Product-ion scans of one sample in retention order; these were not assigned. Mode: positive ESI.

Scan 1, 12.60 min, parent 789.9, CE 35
+++ (> 30 %)	675.0 694.9 696.0 748.9 771.7 772.9
++ (5–30 %)	529.1 560.7 586.0 655.8 658.0 659.0 676.1 678.0 692.5 709.2 713.8 731.8 743.6 770.8 778.2 789.8

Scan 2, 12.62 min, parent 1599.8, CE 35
+++ (> 30 %)	1410.8 1505.3
++ (5–30 %)	1190.6 1274.9 1412.0 1485.8 1517.6 1525.0 1580.6
+ (≤ 5 %)	1505.9

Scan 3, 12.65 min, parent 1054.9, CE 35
+++ (> 30 %)	960.7
++ (5–30 %)	866.7 888.8 940.9 978.7
+ (≤ 5 %)	794.5 884.9 959.5 996.9

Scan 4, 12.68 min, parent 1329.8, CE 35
+++ (> 30 %)	1100.8 1214.7 1234.6 1235.7
++ (5–30 %)	1046.9 1101.7 1118.8 1132.7 1140.7 1141.7 1155.2 1169.2 1180.9 1210.9 1215.6 1218.7 1252.3 1253.3 1254.6 1283.9 1328.2
+ (≤ 5 %)	1186.9

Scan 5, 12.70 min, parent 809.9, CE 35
+++ (> 30 %)	791.9 792.8
++ (5–30 %)	717.0 809.8
+ (≤ 5 %)	623.0 674.8 716.4 733.8 774.8 793.8

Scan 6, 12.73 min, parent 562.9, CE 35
+++ (> 30 %)	544.9
++ (5–30 %)	562.9
+ (≤ 5 %)	469.0 475.1

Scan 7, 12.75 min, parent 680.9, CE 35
+++ (> 30 %)	586.8
++ (5–30 %)	492.9 604.9
+ (≤ 5 %)	336.9 510.9 604.1

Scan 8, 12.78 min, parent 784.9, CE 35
+++ (> 30 %)	690.8
++ (5–30 %)	524.9 577.0 579.0 670.8 672.6 689.0 689.8 707.9 708.7 765.4 766.9 784.6
+ (≤ 5 %)	485.9 488.2 488.8 595.1 600.7 653.8 704.4 712.8 767.9

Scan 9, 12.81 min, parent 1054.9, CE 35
+++ (> 30 %)	960.7
++ (5–30 %)	795.1 867.0 939.7 940.8 978.7 1037.1
+ (≤ 5 %)	700.8 869.0 885.1 889.1 916.8 919.0 1024.9

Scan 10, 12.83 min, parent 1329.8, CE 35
+++ (> 30 %)	1100.9 1214.5 1215.7 1234.8 1235.7
++ (5–30 %)	972.7 1035.7 1083.7 1087.5 1117.6 1121.9 1142.8 1143.8 1163.9 1193.0 1194.0 1251.3 1252.0 1253.3 1310.9
+ (≤ 5 %)	1082.0 1158.7

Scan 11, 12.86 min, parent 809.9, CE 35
+++ (> 30 %)	717.0 791.9 792.8
++ (5–30 %)	774.9 809.8
+ (≤ 5 %)	622.8 696.9 716.4 734.2 793.9

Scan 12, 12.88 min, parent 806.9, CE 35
+++ (> 30 %)	675.0 693.0 713.0 788.8
++ (5–30 %)	457.0 565.1 618.6 683.7 692.1 710.0 710.9 712.2 713.7 726.8 730.4 746.6 764.9 770.3 779.2 787.1 795.1 806.8

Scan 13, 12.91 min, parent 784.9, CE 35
+++ (> 30 %)	671.0 691.0 767.0
++ (5–30 %)	488.4 525.0 555.8 596.8 652.0 672.6 688.7 690.4 706.8 707.8 708.6 740.8 766.3 784.8
+ (≤ 5 %)	576.9 619.1 712.9 757.7 764.5

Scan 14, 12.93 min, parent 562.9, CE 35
+++ (> 30 %)	545.1
++ (5–30 %)	544.5 562.8
+ (≤ 5 %)	401.1 449.2 468.9 475.2

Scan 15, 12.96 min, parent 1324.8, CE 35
+++ (> 30 %)	1230.1 1230.9
++ (5–30 %)	1135.9 1136.7 1204.5 1209.8 1211.0 1247.4 1249.3 1252.9 1306.9
+ (≤ 5 %)	1064.0 1078.4 1116.8 1118.8 1139.0 1158.7 1188.8 1228.5 1237.5 1248.2 1280.8

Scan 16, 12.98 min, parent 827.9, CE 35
+++ (> 30 %)	697.8 714.1 715.0 734.9 810.1 811.0
++ (5–30 %)	640.8 662.9 681.1 692.8 712.8 715.9 716.9 732.1 732.9 734.1 752.7 791.6 792.3 811.6 812.2 827.6

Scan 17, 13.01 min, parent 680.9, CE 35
+++ (> 30 %)	586.9
++ (5–30 %)	492.9 604.8
+ (≤ 5 %)	662.8 680.6

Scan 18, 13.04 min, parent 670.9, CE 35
+++ (> 30 %)	577.0
++ (5–30 %)	483.1 535.1 556.8 576.3 594.0 594.8 652.8 670.8
+ (≤ 5 %)	429.1 433.1 480.9 485.0 504.2 505.0 522.7 555.6 574.3 580.8 612.8 645.8 669.2

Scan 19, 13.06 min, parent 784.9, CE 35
+++ (> 30 %)	690.9 708.6
++ (5–30 %)	556.5 576.7 597.1 600.9 606.8 669.7 670.9 672.2 688.7 689.6 711.1 766.0 766.8 784.8
+ (≤ 5 %)	594.8 618.8 649.1 707.8 747.8 763.4

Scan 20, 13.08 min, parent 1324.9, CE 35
+++ (> 30 %)	1136.6 1230.7
++ (5–30 %)	1065.0 1158.6 1209.5 1210.8 1228.4 1229.7 1241.4 1244.2 1247.1 1307.6
+ (≤ 5 %)	679.1 822.4 891.1 1025.7 1044.8 1052.9 1116.5 1150.5 1164.7 1192.8

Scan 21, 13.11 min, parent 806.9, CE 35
+++ (> 30 %)	693.0 713.0 788.4 789.1
++ (5–30 %)	649.0 670.9 674.4 691.8 710.7 712.1 713.9 730.1 730.8 789.9 806.8
+ (≤ 5 %)	475.0 653.0 695.7 701.4 746.8 772.4 787.0

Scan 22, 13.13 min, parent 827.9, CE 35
+++ (> 30 %)	714.8 733.8 734.9 810.7 811.7
++ (5–30 %)	697.8 713.8 732.0 732.8 752.9 792.1 793.0 809.4 814.1
+ (≤ 5 %)	568.5 626.9 643.0 680.9 692.1 752.1 770.5 786.8

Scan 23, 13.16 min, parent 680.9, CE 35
+++ (> 30 %)	586.9
++ (5–30 %)	493.1 586.2 604.8
+ (≤ 5 %)	585.3 603.8 662.4 663.0

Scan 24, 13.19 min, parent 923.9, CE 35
+++ (> 30 %)	808.6 809.8 829.8 865.4 902.2 904.8 905.7 906.6 923.6
++ (5–30 %)	713.8 715.6 786.9 788.0 791.2 826.8 827.7 830.5 846.9 878.0 882.9 887.7 903.7

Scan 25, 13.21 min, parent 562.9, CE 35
+++ (> 30 %)	545.0
++ (5–30 %)	475.2 562.9
+ (≤ 5 %)	340.2 341.2 469.0

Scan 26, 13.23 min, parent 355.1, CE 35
+++ (> 30 %)	267.0
++ (5–30 %)	285.0 339.2

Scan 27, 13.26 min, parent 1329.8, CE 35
+++ (> 30 %)	1100.8 1214.9 1234.7 1235.7
++ (5–30 %)	951.9 1068.8 1119.1 1156.6 1170.9 1171.9 1175.7 1192.5 1196.6 1215.8 1233.1 1253.3 1306.7 1310.3 1311.7
+ (≤ 5 %)	1141.7 1159.6 1216.8

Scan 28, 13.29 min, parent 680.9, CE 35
+++ (> 30 %)	586.8
++ (5–30 %)	493.0 604.5
+ (≤ 5 %)	567.1 603.3 662.4

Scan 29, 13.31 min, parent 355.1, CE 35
+++ (> 30 %)	267.0
++ (5–30 %)	285.1
+ (≤ 5 %)	269.1 284.4 339.2

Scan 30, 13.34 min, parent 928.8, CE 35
+++ (> 30 %)	910.8
++ (5–30 %)	814.9 834.8 910.1 911.9 928.6
+ (≤ 5 %)	813.9 832.5 833.8 852.5 893.0

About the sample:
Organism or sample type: Homo sapiens
Acquired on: Thermo LTQ XL
Study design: In-gel proteomic characterization of pooled exercise-induced sweat to deepen coverage of the sweat protein content. Pooled sweat was separated on two SDS-PAGE gels with different loading (peptide-based vs protein-based), and gel slices were analysed.
Fraction: gel slice P
Material: sweat
Method: gel loaded with 2ug_Protein
Treatment: exercise on treadmill
Title: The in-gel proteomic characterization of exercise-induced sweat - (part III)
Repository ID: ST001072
